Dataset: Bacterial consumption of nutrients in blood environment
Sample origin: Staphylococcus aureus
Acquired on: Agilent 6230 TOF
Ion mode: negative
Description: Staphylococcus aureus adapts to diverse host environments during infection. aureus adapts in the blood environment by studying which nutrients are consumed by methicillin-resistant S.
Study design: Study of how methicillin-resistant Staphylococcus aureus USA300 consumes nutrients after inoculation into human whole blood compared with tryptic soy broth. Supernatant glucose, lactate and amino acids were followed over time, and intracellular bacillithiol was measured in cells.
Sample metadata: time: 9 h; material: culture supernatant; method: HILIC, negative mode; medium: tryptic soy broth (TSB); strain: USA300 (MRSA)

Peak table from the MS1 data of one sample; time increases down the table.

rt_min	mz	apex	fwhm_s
0.32	239.082	5.6e3	16
0.35	194.911	5.2e3	12
0.62	181.023	5.9e3	23
0.63	239.085	5.8e3	9
0.75	293.047	4.7e4	4
0.75	231.031	4.7e4	5
0.75	377.070	4.0e4	4
0.75	253.016	3.6e4	4
0.75	331.103	3.6e4	5
0.75	309.043	3.4e4	5
0.75	363.037	2.4e4	6
0.75	245.010	2.3e4	6
0.75	291.068	2.0e4	6
0.75	277.019	1.9e4	5
0.75	114.932	1.7e4	6
0.75	215.035	1.5e4	6
0.75	349.024	1.5e4	6
0.75	243.067	1.1e4	6
0.75	1138.019	7.1e3	6
0.75	1124.005	6.7e3	5
0.77	201.021	4.2e4	6
0.77	1108.008	3.7e4	6
0.77	172.991	2.5e4	6
0.77	158.924	2.1e4	6
0.77	298.041	1.4e4	5
0.77	252.946	1.4e4	6
0.77	212.001	1.4e4	6
0.77	383.058	1.4e4	5
0.77	154.976	1.3e4	11
0.77	417.050	1.2e4	4
0.77	503.037	1.1e4	5
0.77	400.938	9.1e3	31
0.77	312.023	7.8e3	4
0.77	505.037	7.3e3	6
0.77	252.880	6.9e3	4
0.77	337.035	6.9e3	7
0.77	452.057	5.9e3	4
0.77	266.976	5.8e3	6
0.78	184.957	4.2e4	6
0.78	254.963	3.7e4	6
0.78	518.090	3.7e4	6
0.78	1158.987	2.6e4	10
0.78	216.929	2.1e4	6
0.78	276.894	1.8e4	4
0.78	349.874	1.7e4	6
0.78	550.115	1.6e4	5
0.78	246.995	1.4e4	5
0.78	341.032	1.2e4	9
0.78	392.005	1.2e4	7
0.78	449.068	1.1e4	5
0.78	415.081	1.1e4	4
0.78	384.060	9.4e3	6
0.78	235.986	9.1e3	8
0.78	184.910	8.7e3	6
0.78	300.917	8.7e3	4
0.78	286.995	8.4e3	7
0.78	379.971	8.1e3	7
0.78	365.041	7.1e3	9
0.78	433.034	7.0e3	6
0.78	286.936	6.6e3	7
0.78	357.835	5.5e3	4
0.80	637.147	3.9e4	7
0.80	79.957	2.5e4	8
0.80	409.976	2.3e4	13
0.80	401.033	1.5e4	9
0.80	84.951	1.4e4	7
0.80	305.960	1.3e4	7
0.80	290.068	9.6e3	7
0.80	421.934	8.6e3	6
0.80	458.066	7.8e3	8
0.80	379.965	7.5e3	12
0.80	627.106	7.1e3	6
0.80	474.063	7.0e3	6
0.80	343.028	6.7e3	6
0.80	362.005	6.4e3	6
0.80	172.939	6.0e3	7
0.80	323.988	5.5e3	7
0.82	424.084	3.0e4	9
0.82	153.018	2.9e4	8
0.82	268.750	1.5e4	4
0.82	171.008	1.3e4	8
0.82	399.032	5.9e3	10
0.82	389.042	5.4e3	9
0.83	241.757	3.9e4	10
0.83	243.756	3.0e4	10
0.83	200.953	2.3e4	7
0.83	232.976	2.0e4	7
0.83	286.005	1.8e4	8
0.83	445.733	1.5e4	9
0.83	245.756	9.8e3	10
0.83	333.972	9.5e3	6
0.83	218.788	8.5e3	13
0.83	304.971	8.3e3	6
0.83	143.912	7.9e3	10
0.83	284.989	7.9e3	9
0.83	359.017	7.6e3	9
0.83	192.911	6.5e3	9
0.83	797.250	6.1e3	8
0.83	481.971	5.6e3	9
0.83	443.901	5.3e3	7
0.85	480.959	2.8e4	10
0.85	229.961	2.7e4	6
0.85	301.887	2.7e4	10
0.85	1001.919	2.6e4	13
0.85	289.948	2.3e4	8
0.85	194.995	2.0e4	9
0.85	239.759	1.9e4	11
0.85	263.068	1.7e4	8
0.85	242.983	1.6e4	7
0.85	300.014	1.6e4	9
0.85	329.013	1.6e4	8
0.85	255.994	1.5e4	11
0.85	344.011	1.3e4	9
0.85	410.068	1.2e4	8
0.85	447.733	1.1e4	8
0.85	539.113	8.8e3	8
0.85	1099.836	7.7e3	10
0.85	665.144	7.2e3	7
0.85	442.046	6.7e3	10
0.85	182.830	6.7e3	4
0.85	285.706	6.6e3	8
0.85	287.704	6.5e3	6
0.85	295.041	6.4e3	6
0.85	445.895	6.1e3	9
0.85	216.791	5.7e3	13
0.85	443.735	5.5e3	10
0.85	200.813	5.4e3	11
0.85	176.984	5.2e3	9
0.87	220.766	4.3e4	12
0.87	357.078	3.7e4	7
0.87	279.017	2.2e4	9
0.87	226.760	2.0e4	12
0.87	398.032	1.9e4	10
0.87	525.131	1.7e4	8
0.87	219.002	1.2e4	12
0.87	301.682	1.1e4	12
0.87	360.006	8.7e3	9
0.87	329.993	7.7e3	4
0.87	299.003	7.5e3	8
0.87	222.991	7.4e3	8
0.87	194.910	6.8e3	7
0.87	440.043	6.8e3	7
0.87	164.985	6.3e3	8
0.87	430.056	6.2e3	6
0.87	426.027	5.7e3	7
0.88	176.822	4.1e4	8
0.88	287.986	2.6e4	7
0.88	313.001	1.1e4	7
0.88	382.036	8.8e3	6
0.88	355.965	8.3e3	9
0.88	314.998	8.1e3	8
0.88	359.071	6.7e3	6
0.88	393.990	6.3e3	7
0.88	1037.983	6.3e3	9
0.90	303.885	2.6e4	11
0.90	332.009	2.0e4	7
0.90	317.997	6.2e3	13
0.90	399.788	6.2e3	12
0.92	999.920	2.7e4	13
0.92	401.785	1.1e4	13
0.92	305.678	8.0e3	11
0.92	266.739	7.1e3	15
0.92	261.728	6.1e3	12
0.93	272.933	2.2e4	7
0.93	259.730	1.6e4	13
0.93	303.680	1.3e4	12
0.93	264.943	1.2e4	15
0.93	1038.001	6.3e3	10
0.93	403.783	6.1e3	11
0.95	257.732	1.8e4	13
0.95	308.909	1.5e4	8
0.95	225.004	8.2e3	9
0.95	255.735	6.9e3	13
0.95	310.903	6.5e3	12
0.95	1002.922	6.0e3	12
0.97	215.780	1.5e4	14
0.97	310.906	7.3e3	8
0.97	268.739	6.6e3	9
0.97	381.010	5.7e3	10
1.00	423.326	2.6e4	4
1.00	213.784	2.1e4	14
1.00	369.006	2.0e4	8
1.00	264.950	1.1e4	12
1.00	402.997	6.3e3	8
1.02	207.811	4.2e4	6
1.02	250.143	3.9e4	5
1.02	259.937	2.2e4	11
1.02	295.048	9.2e3	7
1.02	409.024	9.0e3	4
1.02	388.154	8.1e3	4
1.02	112.037	7.7e3	6
1.02	191.002	7.0e3	5
1.02	112.010	6.0e3	9
1.02	400.041	5.8e3	4
1.02	119.984	5.5e3	4
1.03	210.076	4.0e4	5
1.03	92.927	2.2e4	15
1.03	173.839	2.2e4	9
1.03	96.969	2.1e4	7
1.03	181.013	2.0e4	6
1.03	175.838	1.8e4	9
1.03	189.038	1.7e4	6
1.03	94.924	1.5e4	14
1.03	232.028	1.5e4	6
1.03	176.012	1.0e4	5
1.03	71.014	8.9e3	6
1.03	98.966	7.9e3	6
1.03	195.024	7.6e3	7
1.03	495.302	5.5e3	14
1.05	169.833	4.0e4	9
1.05	326.152	3.5e4	4
1.05	167.835	3.0e4	8
1.05	354.182	2.7e4	4
1.05	242.138	2.7e4	4
1.05	216.073	2.3e4	4
1.05	171.831	2.2e4	8
1.05	140.931	1.3e4	24
1.05	211.132	1.0e4	4
1.05	218.965	9.2e3	7
1.05	170.847	9.0e3	8
1.07	410.220	4.5e4	4
1.07	189.074	4.4e4	8
1.07	292.166	3.9e4	4
1.07	137.023	3.9e4	4
1.07	201.803	2.2e4	21
1.07	193.085	2.0e4	5
1.08	577.121	4.0e4	4
1.08	93.034	2.4e4	5
1.08	383.139	1.9e4	4
1.10	188.034	4.3e4	6
1.10	607.131	4.0e4	5
1.10	637.143	3.2e4	4
1.10	321.119	3.1e4	5
1.10	369.122	2.4e4	4
1.10	405.165	2.0e4	7
1.10	234.071	1.6e4	4
1.10	121.028	1.4e4	4
1.10	1056.924	9.1e3	9
1.12	288.105	4.4e4	9
1.12	151.038	4.2e4	5
1.12	204.060	3.4e4	4
1.12	234.110	3.0e4	4
1.12	186.075	2.9e4	5
1.12	296.075	2.7e4	5
1.12	223.015	1.7e4	5
1.12	171.060	1.5e4	5
1.12	415.160	1.4e4	4
1.12	389.142	1.2e4	6
1.12	959.981	7.4e3	31
1.13	281.067	4.1e4	4
1.13	250.063	3.7e4	5
1.13	157.045	3.6e4	4
1.13	190.017	3.5e4	6
1.13	286.080	2.9e4	9
1.13	428.196	2.8e4	4
1.13	252.052	2.7e4	7
1.13	234.994	2.0e4	9
1.13	365.204	1.5e4	5
1.13	180.023	1.4e4	4
1.13	309.105	1.4e4	5
1.13	259.020	1.1e4	10
1.13	409.130	1.0e4	7
1.15	180.981	3.5e4	9
1.15	464.164	2.7e4	5
1.15	210.992	2.6e4	9
1.15	213.007	2.3e4	10
1.15	505.154	2.2e4	13
1.15	150.980	2.1e4	4
1.15	194.999	1.5e4	9
1.15	404.137	1.4e4	6
1.15	552.197	1.3e4	5
1.15	553.191	1.2e4	5
1.15	164.035	1.1e4	5
1.15	506.165	9.8e3	4
1.15	398.039	8.4e3	11
1.15	384.136	7.0e3	5
1.17	101.024	4.6e4	5
1.17	105.016	4.5e4	5
1.17	239.983	4.0e4	16
1.17	452.101	3.8e4	4
1.17	185.003	3.7e4	4
1.17	523.127	3.6e4	4
1.17	182.998	2.6e4	11
1.17	341.105	2.4e4	5
1.17	333.122	2.3e4	6
1.17	142.992	2.0e4	5
1.17	541.166	1.9e4	4
1.17	483.140	1.9e4	5
1.17	161.008	1.8e4	4
1.17	582.195	1.7e4	5
1.17	197.012	1.7e4	5
1.17	518.192	1.7e4	6
1.17	469.129	1.3e4	6
1.17	532.203	1.3e4	5
1.17	311.078	1.2e4	4
1.17	402.134	1.1e4	7
1.17	430.150	1.0e4	5
1.17	158.043	9.1e3	5
1.17	137.968	9.1e3	11
1.17	445.149	7.4e3	5
1.17	425.120	6.8e3	8
1.18	1024.005	3.3e4	4
1.18	617.230	3.0e4	6
1.18	232.031	2.6e4	8
1.18	206.077	9.9e3	4
1.18	1056.945	8.6e3	7
1.18	124.954	8.1e3	8
1.20	194.055	4.7e4	4
1.20	158.080	3.5e4	5
1.20	361.124	1.5e4	10
1.20	381.047	1.2e4	4
1.20	547.179	1.0e4	8
1.20	1158.988	7.6e3	4
1.22	172.096	2.9e4	4
1.22	327.998	2.7e4	3
1.22	130.997	1.5e4	9
1.22	303.005	1.0e4	4
1.22	460.173	1.0e4	9
1.22	57.035	9.8e3	9
1.22	717.196	7.5e3	4
1.23	345.963	3.1e4	9
1.23	114.993	2.5e4	4
1.23	855.255	2.4e4	6
1.23	624.142	1.8e4	4
1.23	545.208	1.3e4	4
1.23	292.133	9.6e3	6
1.25	1010.026	3.6e4	9
1.25	173.091	1.6e4	7
1.25	506.158	9.2e3	7
1.27	672.237	4.0e4	4
1.27	205.028	3.5e4	4
1.27	212.047	3.0e4	5
1.27	375.141	2.7e4	13
1.27	152.990	2.2e4	5
1.27	221.016	2.1e4	6
1.27	222.021	2.0e4	4
1.27	195.048	1.8e4	6
1.27	142.049	1.7e4	9
1.27	352.097	1.4e4	13
1.27	166.965	1.1e4	6
1.27	402.150	1.0e4	4
1.27	162.036	9.9e3	7
1.27	528.122	9.6e3	6
1.27	448.141	8.4e3	9
1.27	359.138	7.7e3	4
1.27	769.337	7.5e3	9
1.27	661.251	6.0e3	11
1.28	257.033	4.5e4	5
1.28	110.976	4.5e4	4
1.28	197.807	4.0e4	6
1.28	434.142	2.8e4	13
1.28	118.998	2.7e4	9
1.28	198.033	2.4e4	8
1.28	246.062	2.4e4	9
1.28	215.013	2.3e4	8
1.28	138.860	2.0e4	5
1.28	635.205	1.8e4	8
1.28	202.035	1.8e4	5
1.28	357.063	1.7e4	6
1.28	243.016	1.5e4	8
1.28	149.996	1.4e4	8
1.28	144.062	1.3e4	8
1.28	178.838	1.3e4	5
1.28	1053.871	1.3e4	7
1.28	219.010	1.2e4	6
1.28	288.047	1.1e4	7
1.28	71.013	1.1e4	8
1.28	151.006	1.0e4	4
1.28	678.277	9.7e3	13
1.28	860.311	9.4e3	14
1.28	148.024	9.3e3	8
1.28	664.260	8.5e3	10
1.28	668.236	7.5e3	12
1.28	312.078	7.3e3	5
1.28	632.228	6.5e3	6
1.28	159.025	6.4e3	8
1.28	325.018	6.2e3	5
1.30	630.140	4.4e4	8
1.30	289.039	3.8e4	9
1.30	105.018	3.6e4	11
1.30	169.022	3.4e4	8
1.30	1107.047	3.2e4	9
1.30	331.148	2.8e4	5
1.30	237.090	2.4e4	4
1.30	691.233	1.8e4	6
1.30	202.065	1.4e4	5
1.30	184.033	1.2e4	6
1.30	149.008	1.2e4	13
1.30	657.190	1.0e4	6
1.30	562.191	9.9e3	9
1.30	214.014	8.6e3	6
1.30	882.293	7.0e3	7
1.30	230.065	6.9e3	4
1.30	72.993	6.6e3	6
1.30	813.258	6.5e3	4
1.30	570.161	6.0e3	5
1.32	130.048	3.1e4	11
1.32	619.211	2.0e4	8
1.32	253.090	1.9e4	5
1.32	548.174	1.4e4	8
